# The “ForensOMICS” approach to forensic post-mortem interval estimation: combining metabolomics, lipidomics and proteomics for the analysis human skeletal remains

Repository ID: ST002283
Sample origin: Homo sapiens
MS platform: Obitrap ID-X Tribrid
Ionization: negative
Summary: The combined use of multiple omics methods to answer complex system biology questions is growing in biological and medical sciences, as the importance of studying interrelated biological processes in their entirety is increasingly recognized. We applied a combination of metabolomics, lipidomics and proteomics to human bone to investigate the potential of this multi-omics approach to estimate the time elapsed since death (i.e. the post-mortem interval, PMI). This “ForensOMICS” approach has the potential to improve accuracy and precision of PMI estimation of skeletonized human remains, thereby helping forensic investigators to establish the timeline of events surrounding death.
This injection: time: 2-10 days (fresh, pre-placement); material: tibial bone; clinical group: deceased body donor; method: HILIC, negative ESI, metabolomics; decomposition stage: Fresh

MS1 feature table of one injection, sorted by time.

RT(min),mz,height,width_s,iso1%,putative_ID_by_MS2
9.28,901.660,2.0e5,5,52,C47H95N2NaO10P-
9.29,655.561,1.0e6,9,-,
9.29,753.546,2.8e5,14,39,
9.30,638.570,5.2e6,5,43,
9.30,628.542,1.7e6,5,44,
9.30,752.547,2.1e5,5,-,
9.31,706.558,2.8e5,5,35,
9.31,582.878,1.7e5,31,-,
9.32,690.602,8.5e6,5,48,C43H80NO5-
9.32,680.573,2.8e6,6,54,
9.32,707.592,1.1e6,6,50,
9.32,758.589,5.3e5,5,45,C44H81NNaO7-
9.32,804.579,3.3e5,6,53,
9.32,674.607,1.9e5,6,46,
9.32,729.613,1.5e5,6,46,
9.34,1180.789,2.1e5,5,75,C61H114NO20-
9.37,913.659,6.6e5,6,54,C48H95N2NaO10P-
9.37,981.646,2.3e5,5,54,
9.37,732.574,2.2e5,6,67,C42H79NNaO7-
9.38,664.586,4.3e6,5,47,C41H78NO5-
9.38,845.672,3.3e6,5,52,C46H93N2O6P [M+HCOO]-
9.38,654.557,1.6e6,6,-,
9.38,656.559,6.1e5,10,36,
9.38,778.563,1.6e5,6,68,
9.42,452.921,1.9e5,33,-,
9.46,527.445,1.7e7,5,40,C35H59O3-
9.46,514.891,2.5e5,32,-,
9.46,481.329,2.0e5,29,-,
9.46,999.745,1.5e5,29,64,
9.47,520.908,1.5e5,32,-,
9.50,384.933,2.2e5,34,-,
9.51,903.689,1.7e5,11,63,
9.51,369.239,1.4e5,37,-,
9.53,710.628,8.4e5,5,48,
9.53,700.599,3.6e5,5,55,
9.53,640.586,3.5e5,5,37,C39H78NO5-
9.53,446.904,2.7e5,33,-,
9.53,440.887,1.4e5,32,-,
9.54,1018.737,1.3e6,5,59,C55H104NO15-
9.54,1086.724,3.0e5,5,75,C56H105NNaO17-
9.54,1008.708,1.5e5,5,56,
9.55,842.669,4.6e5,5,50,C48H92NO10-
9.57,684.612,1.8e5,5,54,
9.58,678.601,1.9e6,4,50,C42H80NO5-
9.58,668.573,8.4e5,5,51,
9.58,691.534,4.9e5,124,-,
9.58,695.592,3.9e5,4,45,
9.58,637.587,2.5e5,5,49,
9.59,929.704,2.9e5,8,60,
9.61,885.703,2.7e5,6,59,
9.62,642.557,5.3e5,5,40,
9.62,682.592,1.4e5,8,50,
9.63,652.586,1.6e6,5,44,
9.63,955.720,2.8e5,18,-,
9.65,985.633,1.6e5,7,66,
9.66,956.723,1.8e5,18,-,
9.67,859.688,1.7e7,5,55,
9.67,927.675,2.8e6,5,57,C49H97N2NaO10P-
9.67,995.662,8.4e5,6,56,
9.67,849.659,6.5e5,5,56,
9.67,989.644,4.0e5,5,58,
9.67,917.646,3.2e5,6,53,
9.67,799.663,3.2e5,5,64,
9.67,1063.649,3.1e5,7,56,
9.67,1057.632,2.4e5,6,55,
9.67,979.777,1.6e5,13,63,
9.67,1125.619,1.5e5,6,55,
9.72,771.636,1.9e5,5,47,
9.79,367.242,3.8e5,11,23,
9.83,856.685,1.4e6,5,53,C49H94NO10-
9.83,846.656,3.1e5,4,54,
9.83,924.672,2.4e5,4,61,C50H95NNaO12-
9.86,676.623,2.7e6,5,49,
9.86,646.610,1.9e5,5,61,
9.86,786.626,1.6e5,6,51,
9.87,692.617,3.6e7,5,49,C43H82NO5-
9.87,682.589,7.2e6,5,51,
9.87,709.607,2.6e6,5,49,
9.87,760.605,1.9e6,5,48,
9.87,861.703,6.1e5,5,57,SM 42:0;O2; C47H97N2O6P [M+HCOO]-
9.87,806.593,5.8e5,5,71,
9.87,731.628,3.9e5,5,58,
9.87,828.591,2.4e5,5,45,
9.87,822.574,1.7e5,5,48,
9.88,750.575,1.6e5,5,47,
9.90,650.607,3.0e6,5,49,
9.90,640.578,2.6e5,5,42,
9.92,666.602,2.1e7,5,46,C41H80NO5-
9.92,734.589,9.8e5,6,50,
9.92,718.633,2.6e5,7,54,
9.92,705.612,1.9e5,5,56,
9.93,656.574,4.3e6,5,44,
9.93,780.578,5.0e5,5,53,
9.94,873.703,2.5e5,12,62,
9.95,905.705,3.6e5,10,-,
9.96,1035.803,1.5e5,16,-,
9.98,906.708,2.5e5,11,-,
10.01,921.696,4.1e5,11,70,
10.02,931.721,1.6e6,10,62,
10.03,993.793,1.6e5,13,72,
